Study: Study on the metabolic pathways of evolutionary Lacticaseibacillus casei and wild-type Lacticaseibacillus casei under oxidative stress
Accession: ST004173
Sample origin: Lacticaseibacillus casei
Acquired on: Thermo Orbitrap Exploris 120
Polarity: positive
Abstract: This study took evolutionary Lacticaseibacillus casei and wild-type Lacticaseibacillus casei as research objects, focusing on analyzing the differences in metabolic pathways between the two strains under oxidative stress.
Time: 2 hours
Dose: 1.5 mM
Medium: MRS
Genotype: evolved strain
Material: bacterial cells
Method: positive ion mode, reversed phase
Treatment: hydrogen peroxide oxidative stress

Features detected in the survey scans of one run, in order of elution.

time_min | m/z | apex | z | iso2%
3.92 | 502.982 | 2.7e6 | - | -
3.92 | 511.982 | 2.6e6 | - | -
3.93 | 669.398 | 5.4e6 | 2 | -
3.93 | 686.426 | 7.9e6 | 2 | -
3.93 | 613.360 | 6.8e6 | 3 | -
3.93 | 914.553 | 4.3e6 | 2 | -
3.93 | 802.982 | 4.1e6 | 2 | -
3.93 | 621.393 | 3.5e6 | 2 | -
3.93 | 650.898 | 3.1e6 | - | -
3.93 | 619.038 | 2.9e6 | - | -
3.93 | 535.657 | 2.9e6 | 3 | -
3.93 | 526.657 | 2.8e6 | - | -
3.93 | 624.713 | 2.7e6 | 3 | -
3.93 | 791.960 | 2.3e6 | 2 | -
3.93 | 533.001 | 2.3e6 | - | -
3.93 | 617.365 | 2.2e6 | 3 | -
3.93 | 602.690 | 2.1e6 | - | -
3.93 | 541.332 | 2.0e6 | 3 | -
3.93 | 218.211 | 1.9e6 | - | -
3.93 | 811.495 | 1.1e7 | 2 | -
3.93 | 529.982 | 1.0e7 | 3 | -
3.93 | 547.008 | 6.6e6 | 3 | -
3.93 | 794.469 | 6.0e6 | 2 | -
3.93 | 630.390 | 5.4e6 | 3 | -
3.93 | 532.333 | 4.9e6 | - | -
3.93 | 677.908 | 4.0e6 | 2 | -
3.93 | 643.408 | 2.6e6 | 2 | -
3.93 | 936.566 | 2.5e6 | 2 | -
3.93 | 813.972 | 2.1e6 | 2 | -
3.93 | 628.707 | 2.0e6 | 3 | -
3.93 | 700.423 | 2.0e6 | - | -
3.93 | 639.389 | 2.0e6 | 3 | -
3.94 | 833.509 | 7.7e6 | 2 | -
3.94 | 561.684 | 6.1e6 | 3 | -
3.94 | 691.411 | 5.4e6 | 2 | -
3.94 | 628.038 | 4.3e6 | 1 | -
3.94 | 816.483 | 3.3e6 | 2 | -
3.94 | 550.333 | 3.3e6 | 3 | -
3.94 | 824.995 | 2.2e6 | 2 | -
3.94 | 825.959 | 2.0e6 | 2 | -
